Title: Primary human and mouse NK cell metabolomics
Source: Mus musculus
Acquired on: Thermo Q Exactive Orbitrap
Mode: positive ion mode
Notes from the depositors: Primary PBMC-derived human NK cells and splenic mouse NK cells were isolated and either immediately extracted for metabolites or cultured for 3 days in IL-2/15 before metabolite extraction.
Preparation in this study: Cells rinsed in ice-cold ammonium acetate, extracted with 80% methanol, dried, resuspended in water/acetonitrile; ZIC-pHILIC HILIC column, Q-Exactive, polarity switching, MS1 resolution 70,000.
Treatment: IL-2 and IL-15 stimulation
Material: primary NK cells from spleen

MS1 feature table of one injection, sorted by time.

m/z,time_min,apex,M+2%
212.164,23.20,1.9e4,-
197.117,23.20,1.9e4,-
211.206,23.20,1.9e4,-
235.180,23.20,1.7e4,-
177.055,23.20,1.7e4,-
115.076,23.20,1.6e4,-
197.190,23.20,1.5e4,-
167.143,23.20,1.5e4,-
241.191,23.20,1.5e4,-
186.149,23.20,1.5e4,-
194.154,23.20,1.4e4,-
242.139,23.20,1.4e4,-
275.175,23.20,1.4e4,-
210.149,23.20,1.4e4,-
255.232,23.20,1.4e4,-
125.096,23.20,1.3e4,-
135.076,23.20,1.3e4,-
183.174,23.20,1.3e4,-
195.149,23.20,1.3e4,-
223.144,23.20,1.2e4,-
214.180,23.20,1.1e4,-
353.207,23.20,1.1e4,-
171.121,23.20,1.1e4,-
320.207,23.20,1.1e4,-
207.174,23.20,1.0e4,-
258.169,23.20,1.0e4,-
269.175,23.20,1.0e4,-
256.154,23.20,9.9e3,-
253.143,23.20,9.7e3,-
294.133,23.20,9.2e3,-
221.154,23.20,8.8e3,-
246.243,23.20,8.7e3,-
537.166,23.20,8.7e3,-
274.201,23.20,8.4e3,-
300.253,23.20,8.3e3,-
225.148,23.20,8.1e3,-
157.086,23.20,7.9e3,-
242.175,23.20,7.9e3,-
256.190,23.20,7.8e3,-
163.112,23.20,7.6e3,-
95.086,23.20,7.5e3,-
153.127,23.20,7.4e3,-
127.112,23.20,7.4e3,-
286.201,23.20,7.3e3,-
137.133,23.20,7.2e3,-
184.097,23.20,7.2e3,-
302.196,23.20,7.0e3,-
181.086,23.20,6.3e3,-
129.091,23.20,6.3e3,-
99.044,23.20,5.2e3,-
326.196,23.20,5.1e3,-
117.091,23.20,5.1e3,-
183.138,23.24,1.9e4,-
179.107,23.24,1.9e4,-
228.159,23.24,1.8e4,-
167.070,23.24,1.6e4,-
226.144,23.24,1.6e4,-
166.123,23.24,1.4e4,-
199.133,23.24,1.4e4,-
236.164,23.24,1.4e4,-
121.101,23.24,1.3e4,-
209.154,23.24,1.2e4,-
97.065,23.24,1.2e4,-
224.164,23.24,1.1e4,-
405.199,23.24,1.1e4,-
122.082,23.24,1.1e4,-
149.132,23.24,1.1e4,-
151.112,23.24,1.0e4,-
226.180,23.24,1.0e4,-
200.164,23.24,1.0e4,-
211.169,23.24,9.9e3,-
109.102,23.24,9.5e3,-
230.175,23.24,9.4e3,-
143.107,23.24,9.4e3,-
169.159,23.24,9.0e3,-
283.165,23.24,8.8e3,-
208.133,23.24,8.6e3,-
220.133,23.24,7.9e3,-
157.122,23.24,7.7e3,-
195.102,23.24,7.5e3,-
216.196,23.24,7.4e3,-
212.081,23.24,7.3e3,-
135.117,23.24,7.1e3,-
238.144,23.24,6.5e3,-
133.101,23.24,6.3e3,-
276.216,23.24,6.3e3,-
235.080,23.24,5.9e3,-
251.164,23.24,5.7e3,-
99.081,23.24,5.7e3,-
250.144,23.24,5.7e3,-
254.138,23.24,5.6e3,-
151.075,23.24,5.2e3,-
134.096,23.27,1.8e4,-
246.170,23.27,1.7e4,-
156.138,23.27,1.6e4,-
224.201,23.27,1.5e4,-
173.165,23.27,1.4e4,-
204.138,23.27,1.2e4,-
223.169,23.27,1.1e4,-
220.169,23.27,1.0e4,-
222.185,23.27,9.9e3,-
331.201,23.27,9.9e3,-
251.154,23.27,9.9e3,-
413.266,23.27,9.1e3,-
142.123,23.27,9.0e3,-
179.118,23.27,8.8e3,-
240.159,23.27,8.6e3,-
197.129,23.27,8.2e3,-
141.127,23.27,7.3e3,-
264.180,23.27,6.6e3,-
284.185,23.27,6.6e3,-
274.191,23.27,6.4e3,-
285.181,23.27,6.4e3,-
209.117,23.27,6.4e3,-
244.191,23.27,5.7e3,-
73.065,23.27,4.7e3,-
172.170,23.32,1.7e4,-
141.139,23.32,1.6e4,-
97.061,23.32,1.5e4,-
139.087,23.32,1.4e4,-
358.201,23.32,1.4e4,-
200.201,23.32,1.3e4,-
232.170,23.32,1.1e4,-
355.368,23.32,1.1e4,-
153.102,23.32,1.1e4,-
193.122,23.32,9.7e3,-
125.060,23.32,9.5e3,-
168.066,23.32,9.2e3,-
326.280,23.32,9.0e3,-
231.186,23.32,8.8e3,-
151.123,23.32,8.8e3,-
122.072,23.32,8.7e3,-
282.279,23.32,7.9e3,-
381.217,23.32,7.6e3,-
198.185,23.32,7.5e3,-
249.123,23.32,7.2e3,-
167.118,23.32,6.5e3,-
135.081,23.32,6.4e3,-
162.128,23.36,1.9e4,-
163.087,23.36,1.9e4,-
150.128,23.36,1.9e4,-
176.107,23.36,1.7e4,-
225.196,23.36,1.4e4,-
122.091,23.36,1.3e4,-
219.047,23.36,1.3e4,-
72.081,23.36,1.2e4,-
249.196,23.36,1.2e4,-
708.511,23.36,1.2e4,-
245.201,23.36,1.0e4,-
181.134,23.36,9.8e3,-
203.118,23.36,9.2e3,-
178.086,23.36,8.8e3,-
161.107,23.36,8.3e3,-
222.076,23.36,7.4e3,-
134.118,23.36,5.9e3,-
128.107,23.36,5.7e3,-
107.073,23.36,4.5e3,-
120.081,23.39,1.2e4,-
155.118,23.39,1.1e4,-
176.143,23.39,1.1e4,-
79.055,23.39,1.0e4,-
212.212,23.39,1.0e4,-
98.097,23.39,9.9e3,-
547.399,23.39,9.4e3,-
106.065,23.39,8.4e3,-
663.453,23.39,8.2e3,-
162.091,23.39,7.9e3,-
108.081,23.39,7.3e3,-
181.170,23.39,6.1e3,-
148.112,23.39,4.7e3,-
184.181,23.43,1.4e4,-
167.154,23.43,8.3e3,-
162.103,23.43,7.0e3,-
221.074,23.43,4.6e3,-
221.017,23.43,3.8e3,-
184.170,23.47,7.7e3,-
186.128,23.47,6.8e3,-
172.112,23.47,6.0e3,-
129.102,23.47,5.2e3,-
140.071,23.47,3.5e3,-
158.096,23.50,1.3e4,-
274.274,23.50,1.2e4,-
146.118,23.50,5.6e3,-
313.321,23.50,4.0e3,-
182.165,23.54,1.1e4,-
218.211,23.54,7.5e3,-
144.081,23.58,8.6e3,-
130.065,23.58,5.3e3,-
647.458,23.58,5.3e3,-
253.143,23.58,4.5e3,-
96.064,23.58,4.1e3,-
240.159,23.58,3.7e3,-
193.143,23.58,3.0e3,-
271.227,23.58,2.6e3,-
109.076,23.62,7.0e3,-
118.123,23.62,5.8e3,-
153.066,23.62,4.2e3,-
388.342,23.66,4.8e3,-
183.149,23.66,4.3e3,-
140.118,23.66,3.0e3,-
211.144,23.70,3.6e3,-
331.201,23.70,3.6e3,-
236.113,23.70,2.7e3,-
363.191,23.74,3.2e3,-
154.990,23.74,2.9e3,-
320.207,23.74,2.7e3,-
127.076,23.78,3.2e3,-
200.201,23.78,3.1e3,-
211.097,23.78,2.6e3,-
207.186,23.82,8.2e3,-
313.285,23.82,4.9e3,-
308.196,23.82,3.4e3,-
248.149,23.82,3.0e3,-
235.137,23.86,4.0e3,-
150.076,23.86,3.3e3,-
258.243,23.89,4.0e3,-
241.180,23.89,3.5e3,-
142.098,23.89,3.3e3,-
371.227,23.89,2.5e3,-
225.148,23.93,3.4e3,-
148.097,23.97,3.3e3,-
621.439,23.97,3.2e3,-
130.050,23.97,3.1e3,-
274.201,23.97,2.8e3,-
296.045,24.01,4.3e3,-
157.122,24.05,4.1e3,-
223.169,24.05,3.6e3,-
213.011,24.05,3.5e3,-
186.953,24.05,3.2e3,-
201.148,24.05,2.9e3,-
186.185,24.12,4.7e3,-
153.127,24.12,3.5e3,-
209.117,24.17,5.0e3,-
208.015,24.17,4.7e3,-
141.983,24.17,4.5e3,-
212.109,24.17,3.8e3,-
284.149,24.17,3.3e3,-
135.081,24.17,3.1e3,-
149.096,24.17,2.7e3,-
130.967,24.17,2.6e3,-
577.413,24.20,6.1e3,-
80.050,24.20,4.1e3,-
300.180,24.20,3.8e3,-
196.170,24.20,3.8e3,-
99.081,24.20,3.8e3,-
685.203,24.20,3.3e3,-
181.014,24.24,4.5e3,-
193.143,24.24,3.3e3,-
235.137,24.28,4.3e3,-
326.196,24.28,3.3e3,-
319.284,24.32,3.7e3,-
234.149,24.32,3.5e3,-
200.201,24.32,2.9e3,-
380.337,24.36,1.7e4,-
180.982,24.36,5.9e3,-
347.196,24.36,4.0e3,-
688.519,24.36,3.3e3,-
297.242,24.36,2.8e3,-
452.394,24.40,5.8e3,-
150.076,24.40,4.4e3,-
183.993,24.40,4.3e3,-
316.175,24.40,4.1e3,-
177.149,24.40,4.0e3,-
241.180,24.40,3.8e3,-
194.129,24.40,2.9e3,-
564.359,24.44,9.6e3,-
244.190,24.44,5.6e3,-
252.144,24.44,4.2e3,-
79.030,24.44,3.6e3,-
664.463,24.48,7.8e3,-
408.368,24.48,5.9e3,-
251.154,24.48,4.9e3,-
240.123,24.48,3.6e3,-
468.389,24.52,1.5e4,-
253.143,24.52,6.0e3,-
226.180,24.52,5.2e3,-
356.279,24.52,5.1e3,-
172.976,24.52,5.0e3,-
275.258,24.52,4.6e3,-
265.003,24.52,4.6e3,-
708.488,24.52,3.9e3,-
299.258,24.52,3.9e3,-
256.165,24.52,3.8e3,-
512.415,24.55,1.6e4,-
600.468,24.55,8.8e3,-
608.384,24.55,5.3e3,-
381.340,24.55,4.8e3,-
200.164,24.55,4.5e3,-
326.196,24.55,4.4e3,-
344.196,24.55,4.2e3,-
211.097,24.55,4.1e3,-
115.112,24.55,3.9e3,-
438.378,24.55,3.4e3,-
124.084,24.55,3.2e3,-
94.066,24.55,3.0e3,-
520.332,24.59,1.9e4,-
532.384,24.59,1.9e4,-
576.410,24.59,1.6e4,-
301.205,24.59,6.0e3,-
292.284,24.59,5.5e3,-
644.494,24.59,5.1e3,-
140.071,24.59,4.9e3,-
371.227,24.59,4.6e3,-
223.169,24.59,4.5e3,-
211.169,24.59,3.7e3,-
181.097,24.59,3.6e3,-
296.045,24.59,3.3e3,-
99.081,24.59,2.9e3,-
556.441,24.63,1.1e4,-
540.446,24.63,4.3e3,-
229.180,24.63,3.4e3,-
424.363,24.67,2.0e4,-
488.358,24.67,1.8e4,-
444.331,24.67,1.4e4,-
620.437,24.67,1.4e4,-
336.310,24.67,1.2e4,-
400.305,24.67,1.0e4,-
192.167,24.67,9.6e3,-
255.232,24.67,3.4e3,-
319.284,24.67,3.3e3,-
327.201,24.71,9.3e3,-
276.180,24.71,3.9e3,-
177.127,24.71,3.9e3,-
237.123,24.71,3.7e3,-
496.420,24.75,5.6e3,-
513.418,24.75,5.5e3,-
469.392,24.75,4.9e3,-
258.242,24.75,4.3e3,-
173.154,24.75,4.2e3,-
257.211,24.75,4.1e3,-
227.164,24.75,4.1e3,-
229.154,24.75,3.9e3,-
200.201,24.75,3.3e3,-
295.190,24.78,3.9e3,-
243.159,24.78,3.7e3,-
165.127,24.78,3.6e3,-
205.017,24.82,4.0e3,-
214.180,24.82,3.8e3,-
131.118,24.82,3.2e3,-
121.101,24.86,4.7e3,-
154.990,24.86,4.6e3,-
166.123,24.86,4.1e3,-
477.309,24.90,9.5e3,-
138.055,24.90,3.8e3,-
141.983,24.90,3.4e3,-
283.154,24.90,3.3e3,-
268.014,24.94,1.2e4,-
222.149,24.94,5.5e3,-
272.258,24.94,4.4e3,-
316.175,24.94,4.4e3,-
286.165,24.94,4.2e3,-
229.107,24.94,3.8e3,-
252.144,24.94,3.5e3,-
183.078,24.94,3.2e3,-
292.014,24.98,1.2e4,-
212.149,24.98,1.1e4,-
127.112,24.98,4.1e3,-
187.133,24.98,3.7e3,-
209.158,24.98,2.6e3,-
283.175,25.02,1.4e4,-
162.984,25.02,6.7e3,-
255.195,25.02,5.4e3,-
336.201,25.02,5.3e3,-
212.081,25.02,4.7e3,-
136.105,25.02,4.5e3,-
437.227,25.02,4.2e3,-
196.126,25.02,3.7e3,-
197.165,25.06,4.5e3,-
290.269,25.06,4.4e3,-
421.025,25.06,4.4e3,-
240.143,25.06,3.9e3,-
615.260,25.06,3.7e3,-
267.159,25.06,3.5e3,-
225.148,25.09,4.6e3,-
240.123,25.09,3.2e3,-
430.200,25.13,4.4e3,-
238.144,25.13,4.3e3,-
163.112,25.13,4.2e3,-
225.112,25.13,4.2e3,-
166.098,25.13,3.3e3,-
341.195,25.13,3.1e3,-
100.087,25.13,3.0e3,-
344.196,25.17,3.3e3,-
122.072,25.21,4.6e3,-
123.041,25.21,3.9e3,-
258.279,25.21,3.7e3,-
295.190,25.21,3.3e3,-
258.206,25.25,4.8e3,-
538.163,25.28,4.4e3,-
149.096,25.28,4.2e3,-
231.159,25.28,4.0e3,-
214.127,25.28,2.9e3,-
391.960,25.28,2.9e3,-
150.076,25.33,3.6e3,-
286.274,25.36,4.1e3,-
167.143,25.36,3.8e3,-
320.207,25.36,3.5e3,-
452.321,25.40,4.5e3,-
223.133,25.40,3.8e3,-
126.091,25.40,3.1e3,-
